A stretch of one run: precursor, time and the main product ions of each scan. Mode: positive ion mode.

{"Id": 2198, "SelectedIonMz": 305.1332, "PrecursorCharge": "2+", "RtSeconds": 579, "msms": [[305.1345, 999], [287.1259, 130], [227.1026, 117], [269.1132, 70], [191.0818, 47], [209.0925, 44], [133.0763, 41], [233.0915, 38], [137.0707, 37], [251.1020, 33], [161.0708, 28], [134.0840, 28], [108.0687, 28], [61.0294, 27], [149.0715, 25], [120.0683, 22], [121.0767, 21], [173.0712, 18]]}

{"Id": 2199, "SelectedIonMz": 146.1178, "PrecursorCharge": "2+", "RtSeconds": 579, "msms": [[100.0763, 999], [146.1176, 682], [82.0659, 513], [87.0447, 344], [60.0817, 180], [128.0708, 41]]}

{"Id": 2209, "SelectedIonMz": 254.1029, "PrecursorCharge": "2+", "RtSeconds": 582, "msms": [[254.1025, 999], [124.0396, 437], [112.0397, 170], [140.0342, 82], [108.0448, 37], [96.0450, 30], [67.0550, 30]]}

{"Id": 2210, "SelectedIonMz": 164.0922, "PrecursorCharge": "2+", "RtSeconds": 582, "msms": [[118.0866, 999], [164.0920, 942], [146.0812, 230], [100.0762, 195], [88.0765, 172], [56.0505, 139], [100.0249, 125], [70.0658, 114], [60.0452, 114], [147.0472, 89]]}

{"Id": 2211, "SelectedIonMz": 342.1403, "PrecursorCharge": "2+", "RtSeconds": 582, "msms": [[145.0497, 999], [85.0291, 740], [127.0393, 589], [289.0920, 545], [342.1400, 443], [97.0290, 350], [325.1131, 333], [69.0343, 314], [163.0602, 314], [271.0817, 191], [307.1027, 165], [81.0343, 150], [99.0447, 91], [259.0812, 91], [117.0546, 79], [109.0288, 69], [57.0344, 67], [241.0701, 66]]}

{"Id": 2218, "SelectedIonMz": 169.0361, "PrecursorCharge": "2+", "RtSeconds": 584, "msms": [[169.0358, 999], [152.0708, 161], [141.0409, 116], [126.0301, 75], [134.0601, 59], [96.0199, 56], [70.0409, 49], [152.0092, 45], [98.0354, 31], [55.0300, 29], [69.0091, 29], [124.0146, 15], [121.7963, 7], [139.0586, 7], [86.1904, 7]]}

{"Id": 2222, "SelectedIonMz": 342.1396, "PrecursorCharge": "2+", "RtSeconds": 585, "msms": [[145.0497, 999], [85.0291, 773], [127.0393, 575], [289.0918, 557], [342.1401, 433], [325.1132, 371], [163.0602, 325], [69.0343, 286], [97.0290, 265], [271.0814, 177], [307.1026, 165], [81.0342, 116], [117.0551, 89], [57.0343, 83], [99.0445, 83], [259.0822, 72], [109.0288, 68], [241.0711, 68]]}

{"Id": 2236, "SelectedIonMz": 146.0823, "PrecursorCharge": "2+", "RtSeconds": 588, "msms": [[87.0448, 999], [60.0817, 536]]}

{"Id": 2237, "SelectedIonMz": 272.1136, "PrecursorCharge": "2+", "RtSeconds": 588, "msms": [[272.1129, 999], [110.0605, 121], [108.0449, 106], [182.0812, 41], [126.0550, 33], [254.1023, 23], [132.0450, 19], [122.0604, 16], [109.0531, 8], [106.0658, 7], [80.0501, 7], [197.0918, 7], [224.0920, 6], [82.0657, 6], [194.0817, 6], [96.0450, 5], [85.8027, 5], [121.7908, 5]]}

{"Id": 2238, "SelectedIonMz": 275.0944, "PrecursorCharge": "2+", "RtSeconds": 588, "msms": [[239.0745, 999], [257.0851, 475], [130.0501, 471], [131.0538, 386], [216.1234, 386], [97.0290, 382], [227.0746, 328], [98.0322, 297], [84.0451, 275], [275.0945, 241], [85.0484, 124], [193.0689, 112], [143.0536, 83], [70.0659, 66], [165.0740, 65], [142.0502, 62], [68.0503, 56], [110.0322, 54]]}

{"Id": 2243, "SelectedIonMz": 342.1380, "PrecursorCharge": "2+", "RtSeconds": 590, "msms": [[145.0497, 999], [85.0291, 798], [127.0393, 581], [289.0921, 517], [342.1399, 378], [325.1130, 374], [69.0343, 327], [163.0603, 285], [97.0290, 282], [271.0811, 197], [307.1026, 192], [81.0342, 110], [99.0446, 96], [55.0188, 78], [241.0711, 73], [259.0825, 70], [57.0345, 67], [109.0289, 60]]}

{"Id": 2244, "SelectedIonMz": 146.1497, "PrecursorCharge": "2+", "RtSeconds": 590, "msms": [[87.0447, 999], [60.0817, 540]]}

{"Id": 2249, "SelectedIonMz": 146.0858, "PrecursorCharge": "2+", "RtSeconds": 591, "msms": [[87.0447, 999], [60.0816, 568]]}

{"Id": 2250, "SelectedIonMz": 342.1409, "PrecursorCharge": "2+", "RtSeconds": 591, "msms": [[145.0496, 999], [85.0291, 789], [127.0391, 524], [289.0918, 464], [342.1394, 373], [325.1125, 345], [163.0603, 298], [69.0343, 276], [97.0290, 259], [271.0812, 199], [307.1021, 177], [81.0343, 125], [99.0443, 97], [241.0695, 86], [57.0347, 76], [253.0713, 68], [223.0605, 66], [259.0811, 64]]}

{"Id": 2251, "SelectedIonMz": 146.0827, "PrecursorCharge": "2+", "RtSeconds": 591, "msms": [[87.0448, 999], [60.0817, 515]]}

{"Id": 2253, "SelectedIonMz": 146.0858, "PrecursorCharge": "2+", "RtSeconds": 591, "msms": [[87.0448, 999], [60.0817, 495]]}

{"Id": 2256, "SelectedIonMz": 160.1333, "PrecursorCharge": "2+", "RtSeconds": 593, "msms": [[160.1334, 999], [55.0551, 183], [101.0602, 183], [60.0817, 165], [96.0814, 147], [142.0864, 83], [83.0499, 43], [114.0918, 38], [59.0500, 35], [114.0552, 16], [69.0705, 14], [68.0503, 10], [58.0662, 8]]}

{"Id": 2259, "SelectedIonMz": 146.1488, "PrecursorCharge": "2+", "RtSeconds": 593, "msms": [[87.0448, 999], [60.0817, 541]]}

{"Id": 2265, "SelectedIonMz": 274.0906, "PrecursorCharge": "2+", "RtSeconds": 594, "msms": [[238.0710, 999], [130.0501, 955], [97.0290, 644], [256.0816, 554], [84.0451, 425], [226.0710, 378], [274.0923, 322], [192.0658, 163], [142.0502, 156], [68.0502, 117], [109.0287, 106], [81.0343, 71], [114.0555, 65], [164.0701, 62], [154.0500, 55], [127.0392, 55], [69.0344, 51], [156.0770, 46]]}

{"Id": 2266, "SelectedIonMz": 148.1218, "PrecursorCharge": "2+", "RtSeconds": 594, "msms": [[148.1228, 999], [89.0488, 328], [60.0817, 208], [88.0481, 132], [61.0850, 62], [87.0447, 36], [74.0066, 24], [120.0117, 15], [62.0884, 15]]}

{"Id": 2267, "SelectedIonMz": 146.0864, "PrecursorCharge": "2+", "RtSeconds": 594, "msms": [[87.0448, 999], [60.0817, 509]]}

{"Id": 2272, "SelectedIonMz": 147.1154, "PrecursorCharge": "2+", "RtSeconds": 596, "msms": [[88.0481, 999], [87.0448, 863], [60.0817, 547], [61.0850, 401]]}

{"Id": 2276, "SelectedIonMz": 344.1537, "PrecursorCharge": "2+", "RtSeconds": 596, "msms": [[165.0760, 999], [261.0971, 897], [69.0343, 568], [309.1183, 506], [129.0548, 487], [193.0709, 318], [147.0654, 304], [183.0865, 220], [117.0549, 202], [81.0343, 158], [85.0291, 147], [83.0499, 146], [291.1074, 140], [175.0607, 130], [97.0290, 126], [344.1541, 121], [111.0446, 119], [99.0447, 108]]}

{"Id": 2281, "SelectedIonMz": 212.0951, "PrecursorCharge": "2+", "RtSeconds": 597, "msms": [[212.0953, 999], [58.0661, 48], [72.0816, 34], [90.0921, 31], [123.0112, 28], [168.0692, 12], [88.0764, 11], [59.0500, 5], [70.0659, 5]]}

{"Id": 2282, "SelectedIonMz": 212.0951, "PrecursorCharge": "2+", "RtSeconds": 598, "msms": [[212.0952, 999], [58.0660, 57], [72.0816, 40], [90.0920, 29], [123.0117, 28], [168.0691, 12], [59.0500, 11], [88.0764, 9]]}

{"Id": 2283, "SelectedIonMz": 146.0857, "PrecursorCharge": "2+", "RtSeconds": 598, "msms": [[87.0447, 999], [60.0816, 543]]}

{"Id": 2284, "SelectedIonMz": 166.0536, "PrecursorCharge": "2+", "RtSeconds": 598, "msms": [[74.0244, 999], [56.0504, 304], [166.0534, 285], [75.0271, 245], [102.0555, 186], [149.0269, 174]]}

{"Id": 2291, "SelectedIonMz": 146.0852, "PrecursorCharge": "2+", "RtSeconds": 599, "msms": [[87.0448, 999], [60.0817, 535]]}

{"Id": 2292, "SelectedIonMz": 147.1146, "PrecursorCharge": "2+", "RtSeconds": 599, "msms": [[88.0480, 999], [87.0447, 782], [60.0816, 523], [61.0850, 369], [61.0787, 46]]}

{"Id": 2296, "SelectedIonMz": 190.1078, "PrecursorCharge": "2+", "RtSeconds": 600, "msms": [[190.1075, 999], [126.0916, 687], [101.0603, 468], [130.0501, 450], [144.1021, 447], [144.0658, 401], [55.0552, 334], [84.0451, 308], [90.0557, 199], [98.0970, 191], [126.0553, 156], [154.0861, 82], [57.0344, 71], [83.0500, 64], [59.0501, 55], [56.0504, 47], [70.0660, 47], [100.0764, 41]]}

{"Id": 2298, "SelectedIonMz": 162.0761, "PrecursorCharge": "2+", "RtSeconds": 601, "msms": [[103.0395, 999], [60.0817, 889], [85.0291, 623], [102.0918, 461], [57.0344, 158], [59.0739, 80], [58.0661, 72], [98.0605, 55]]}

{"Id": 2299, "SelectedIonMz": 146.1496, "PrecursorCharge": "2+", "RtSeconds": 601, "msms": [[87.0448, 999], [60.0817, 528]]}

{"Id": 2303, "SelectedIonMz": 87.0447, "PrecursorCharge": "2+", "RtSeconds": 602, "msms": [[87.0447, 999], [69.0346, 21], [99.9693, 16], [82.4338, 16], [82.2379, 16], [84.8876, 15], [104.2412, 14], [54.1240, 13], [78.6386, 12], [75.5984, 12], [94.3997, 11], [58.9349, 11]]}

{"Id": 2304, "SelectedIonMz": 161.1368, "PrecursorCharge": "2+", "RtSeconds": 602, "msms": [[161.1369, 999], [60.0817, 108], [102.0636, 95], [55.0551, 86], [56.0585, 81], [101.0602, 75], [61.0849, 53], [97.0848, 40], [59.0502, 26], [143.0901, 25], [84.0533, 24], [83.0500, 18], [60.0534, 11], [81.7891, 8], [85.3286, 7], [115.0956, 7], [85.5842, 6], [96.0812, 6]]}

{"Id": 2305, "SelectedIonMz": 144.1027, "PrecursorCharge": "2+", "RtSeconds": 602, "msms": [[144.1021, 999], [58.0660, 538], [59.0738, 217], [98.0610, 22]]}

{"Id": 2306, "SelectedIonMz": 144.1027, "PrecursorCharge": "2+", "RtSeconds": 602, "msms": [[144.1021, 999], [58.0660, 533], [59.0739, 203]]}

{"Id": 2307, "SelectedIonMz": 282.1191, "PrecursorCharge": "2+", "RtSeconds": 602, "msms": [[132.0657, 999], [264.1079, 427], [282.1187, 346], [246.0973, 251], [86.0608, 174], [56.0504, 108], [186.0762, 105], [88.0399, 91], [144.0658, 91], [58.0660, 65], [74.0609, 52], [120.0660, 46], [102.0555, 41], [198.0767, 41]]}

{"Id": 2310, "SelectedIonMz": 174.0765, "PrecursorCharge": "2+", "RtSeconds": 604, "msms": [[128.0708, 999], [82.0658, 301], [174.0763, 280], [55.0551, 112]]}

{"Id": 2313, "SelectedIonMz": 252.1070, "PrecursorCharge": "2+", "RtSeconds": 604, "msms": [[234.0974, 999], [216.0867, 340], [188.0919, 149], [252.1085, 105], [90.0556, 65], [206.1024, 60], [97.0289, 55], [56.0504, 54]]}

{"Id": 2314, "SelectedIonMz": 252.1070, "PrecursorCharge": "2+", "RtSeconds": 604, "msms": [[234.0974, 999], [216.0867, 347], [188.0920, 162], [252.1083, 110], [90.0558, 76], [56.0504, 68], [206.1028, 58], [97.0291, 54], [102.0556, 47], [87.0321, 42], [112.0397, 41]]}

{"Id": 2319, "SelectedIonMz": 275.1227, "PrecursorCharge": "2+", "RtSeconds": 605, "msms": [[112.0761, 999], [70.0659, 892], [257.1130, 232], [197.0922, 157], [275.1239, 155], [175.1077, 106], [215.1029, 102]]}

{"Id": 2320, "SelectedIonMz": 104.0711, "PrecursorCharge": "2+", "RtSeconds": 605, "msms": [[58.0660, 999]]}

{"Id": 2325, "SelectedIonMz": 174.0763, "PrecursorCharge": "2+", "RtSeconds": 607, "msms": [[128.0709, 999], [82.0658, 284], [174.0763, 274], [55.0552, 107], [81.0342, 57], [114.0553, 48]]}

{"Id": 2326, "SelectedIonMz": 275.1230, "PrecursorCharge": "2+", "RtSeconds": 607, "msms": [[70.0659, 999], [112.0761, 951], [257.1130, 229], [197.0923, 157], [275.1240, 136], [215.1025, 100], [175.1079, 94]]}

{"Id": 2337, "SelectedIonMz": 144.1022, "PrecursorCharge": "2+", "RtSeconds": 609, "msms": [[144.1021, 999], [58.0660, 461], [59.0738, 191], [98.0605, 28]]}

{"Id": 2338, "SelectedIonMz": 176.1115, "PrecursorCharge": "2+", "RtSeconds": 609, "msms": [[113.0796, 999], [112.0760, 660], [70.0659, 593], [71.0692, 593], [176.1111, 396], [87.0448, 225], [130.0866, 143], [130.1059, 94], [117.0747, 89], [158.0810, 66], [90.0557, 63]]}

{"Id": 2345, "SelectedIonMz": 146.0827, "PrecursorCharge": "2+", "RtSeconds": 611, "msms": [[87.0447, 999], [60.0817, 524]]}

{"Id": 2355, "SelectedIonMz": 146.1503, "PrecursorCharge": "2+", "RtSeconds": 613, "msms": [[87.0447, 999], [60.0817, 601]]}

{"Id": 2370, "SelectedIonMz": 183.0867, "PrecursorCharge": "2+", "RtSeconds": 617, "msms": [[69.0343, 999], [129.0550, 405], [111.0446, 320], [83.0500, 319], [85.0290, 205], [99.0444, 154], [147.0653, 146], [57.0345, 129], [87.0447, 108], [61.0293, 94], [103.0394, 78], [81.0340, 75], [71.0499, 70], [55.0551, 66]]}

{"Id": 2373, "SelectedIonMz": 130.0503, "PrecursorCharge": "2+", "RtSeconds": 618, "msms": [[84.0451, 999], [130.0500, 248], [74.0972, 85], [56.0504, 64], [57.0706, 61], [84.0813, 54]]}

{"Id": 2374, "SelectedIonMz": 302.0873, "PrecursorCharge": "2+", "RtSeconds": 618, "msms": [[302.0872, 999], [140.0344, 347], [112.0397, 256], [85.0292, 47], [69.0344, 26], [57.0345, 17], [97.0292, 15]]}

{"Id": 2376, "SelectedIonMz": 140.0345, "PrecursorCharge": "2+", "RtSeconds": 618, "msms": [[140.0344, 999], [112.0398, 735], [94.0293, 37]]}

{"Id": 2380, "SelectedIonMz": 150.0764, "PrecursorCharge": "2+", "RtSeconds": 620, "msms": [[104.0711, 999], [132.0657, 824], [150.0763, 810], [86.0607, 501], [72.0452, 470], [56.0503, 197], [58.0659, 141], [114.0553, 123], [60.0453, 86], [74.0608, 78]]}

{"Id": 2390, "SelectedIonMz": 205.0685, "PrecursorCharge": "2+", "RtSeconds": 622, "msms": [[205.0678, 999], [131.0538, 62], [84.0451, 41], [130.0497, 37], [149.0653, 35], [85.0485, 32], [159.0842, 22], [148.0609, 17], [88.0400, 10], [116.0347, 9], [103.0586, 8], [84.0816, 7], [102.0553, 7], [187.0722, 6], [85.8644, 6], [96.2272, 6], [134.0443, 5], [144.0657, 5]]}

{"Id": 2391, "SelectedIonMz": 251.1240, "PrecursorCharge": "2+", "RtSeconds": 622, "msms": [[215.1028, 999], [167.0816, 459], [233.1133, 300], [251.1249, 206], [108.0449, 85], [197.0924, 72], [150.0556, 59], [72.0452, 52], [84.0452, 52], [81.0342, 49], [174.0757, 48], [97.0288, 48], [89.0714, 43]]}

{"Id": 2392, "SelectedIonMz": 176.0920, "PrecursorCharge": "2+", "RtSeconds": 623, "msms": [[176.0919, 999], [87.0447, 288], [116.0709, 283], [98.0606, 270], [140.0706, 161], [70.0659, 147], [112.0763, 96], [130.0867, 85], [84.0815, 69], [90.0556, 67], [158.0810, 64], [94.0656, 63], [113.0794, 56], [69.0343, 42], [68.0503, 37], [114.0551, 16], [85.1130, 16], [77.9117, 14]]}

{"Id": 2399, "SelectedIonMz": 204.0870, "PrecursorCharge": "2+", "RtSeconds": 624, "msms": [[130.0501, 999], [84.0451, 582], [204.0869, 461], [148.0606, 400], [158.0813, 228], [102.0555, 182], [85.0847, 78], [84.0814, 75], [114.0553, 60], [186.0752, 55], [57.0345, 55], [70.0660, 51], [138.0551, 49], [56.0504, 48], [130.1062, 46]]}

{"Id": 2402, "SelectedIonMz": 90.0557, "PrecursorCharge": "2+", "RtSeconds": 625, "msms": [[90.0556, 999], [86.1541, 26], [78.8317, 20], [82.3705, 20], [77.9410, 18], [94.5863, 17], [78.8844, 17], [86.3620, 17], [78.8266, 17], [79.0241, 16], [109.6426, 16], [78.8757, 16], [75.5061, 16], [54.1258, 16], [94.7255, 15], [94.5532, 14], [78.8213, 14], [82.3649, 14]]}

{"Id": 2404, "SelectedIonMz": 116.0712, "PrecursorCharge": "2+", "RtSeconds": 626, "msms": [[70.0659, 999], [116.0709, 328]]}

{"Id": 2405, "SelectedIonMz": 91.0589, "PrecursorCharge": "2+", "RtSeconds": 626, "msms": [[91.0588, 999], [107.8759, 55], [78.1848, 54], [78.1137, 53], [85.2976, 50], [77.9402, 49], [54.1260, 48], [93.6437, 47], [81.6377, 47], [96.2247, 46], [108.5431, 46], [70.6953, 45], [78.1348, 45], [77.9823, 44], [86.3637, 43], [78.2090, 42], [93.5410, 40], [68.9352, 39]]}

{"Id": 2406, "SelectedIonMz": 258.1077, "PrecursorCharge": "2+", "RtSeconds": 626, "msms": [[96.0450, 999], [104.1075, 236], [168.0653, 63]]}

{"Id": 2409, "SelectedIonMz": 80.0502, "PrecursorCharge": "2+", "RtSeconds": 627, "msms": [[80.0502, 999], [53.0395, 17]]}

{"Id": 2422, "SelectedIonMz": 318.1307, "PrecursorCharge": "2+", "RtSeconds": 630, "msms": [[318.1293, 999], [95.0610, 699], [190.0977, 665], [238.1188, 548], [300.1190, 489], [282.1089, 377], [156.0770, 281], [168.0771, 222], [124.0874, 178], [220.1081, 151], [110.0721, 147], [83.0610, 146], [68.0503, 137], [81.0342, 122], [202.0977, 98], [256.1292, 92], [81.0454, 87], [109.0639, 72]]}

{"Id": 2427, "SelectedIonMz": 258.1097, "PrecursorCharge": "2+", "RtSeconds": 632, "msms": [[104.1076, 999], [96.0451, 978], [86.0971, 128], [125.0001, 127], [60.0817, 78], [98.9848, 75], [168.0656, 74], [184.0738, 58], [71.0738, 54], [69.0343, 45]]}

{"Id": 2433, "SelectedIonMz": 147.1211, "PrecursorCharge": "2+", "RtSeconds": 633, "msms": [[147.1212, 999], [88.0480, 322], [87.0446, 226], [60.0817, 168], [61.0851, 119], [86.1394, 31], [78.8085, 30], [78.8355, 26], [94.5362, 26], [78.8138, 25], [86.1885, 25], [78.8575, 24], [82.3518, 24], [86.1335, 23], [96.2305, 23], [75.5346, 22], [82.3799, 22], [58.9385, 21]]}

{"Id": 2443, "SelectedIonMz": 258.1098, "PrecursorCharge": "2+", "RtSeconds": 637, "msms": [[104.1075, 999], [96.0450, 643], [86.0970, 159], [125.0000, 128], [183.0767, 100], [98.9847, 85], [60.0817, 83], [71.0738, 58], [184.0728, 52], [168.0657, 43], [109.0765, 43]]}

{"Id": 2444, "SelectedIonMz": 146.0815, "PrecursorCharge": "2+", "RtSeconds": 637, "msms": [[87.0447, 999], [60.0816, 589], [100.0762, 346], [146.0815, 285], [82.0658, 156], [128.0712, 42]]}

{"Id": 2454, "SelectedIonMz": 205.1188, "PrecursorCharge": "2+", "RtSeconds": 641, "msms": [[187.1079, 999], [141.1023, 639], [82.0659, 396], [128.0709, 314], [170.0812, 234], [142.0867, 181], [55.0552, 158], [74.0242, 78], [56.0504, 41]]}

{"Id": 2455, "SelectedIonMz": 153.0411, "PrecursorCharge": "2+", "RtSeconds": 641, "msms": [[153.0408, 999], [110.0353, 104], [136.0143, 29], [81.0091, 24], [55.0299, 22], [83.0245, 22], [78.2917, 11], [78.2704, 11], [78.3699, 10], [107.0351, 9], [78.2967, 9], [85.5756, 9], [97.0654, 9], [78.3151, 9], [78.2579, 8], [85.5700, 8], [74.9980, 8], [89.5992, 8]]}

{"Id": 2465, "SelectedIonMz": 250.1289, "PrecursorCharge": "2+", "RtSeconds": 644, "msms": [[232.1182, 999], [250.1287, 334], [214.1075, 69], [196.0967, 69], [98.0607, 53], [81.0343, 49], [55.0551, 44]]}

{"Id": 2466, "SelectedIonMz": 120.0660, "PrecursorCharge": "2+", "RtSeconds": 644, "msms": [[74.0608, 999], [56.0504, 536], [102.0555, 263], [120.0657, 102], [57.0346, 43], [84.0452, 43]]}

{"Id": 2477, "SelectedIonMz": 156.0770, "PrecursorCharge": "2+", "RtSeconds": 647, "msms": [[110.0718, 999], [156.0770, 364], [83.0611, 157], [93.0453, 94], [95.0610, 71], [82.0533, 48]]}

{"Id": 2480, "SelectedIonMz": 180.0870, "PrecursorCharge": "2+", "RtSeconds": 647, "msms": [[162.0761, 999], [180.0874, 493], [84.0451, 397], [144.0657, 299], [60.0452, 242], [72.0451, 241], [85.0290, 217], [134.0813, 187], [96.0450, 124], [114.0554, 121], [98.0608, 116], [126.0558, 105], [132.0656, 71], [56.9656, 70], [127.0393, 61], [69.0344, 57], [120.0442, 57], [97.0289, 55]]}

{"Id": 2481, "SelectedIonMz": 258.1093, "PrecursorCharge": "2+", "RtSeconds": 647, "msms": [[104.1075, 999], [96.0450, 733], [183.0766, 421], [86.0971, 168], [109.0767, 164], [125.0001, 144], [155.0816, 97], [60.0816, 78], [98.9846, 76], [184.0739, 60], [71.0734, 49], [82.0655, 45], [168.0644, 42]]}

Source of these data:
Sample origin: Homo sapiens
MS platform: Thermo Q Exactive HF hybrid Orbitrap
Study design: Global polar stool metabolomics in children at high risk of peanut allergy, comparing those who developed peanut allergy with those who stayed tolerant. Stool was sampled in infancy and again in mid-childhood from the same children.
Time: infancy
Clinical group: peanut allergic
Material: feces
This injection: chromatography: HILIC; SeQuant ZIC-pHILIC (150 x 2.1 mm,5um); allergic infant: Allergic infant
Title: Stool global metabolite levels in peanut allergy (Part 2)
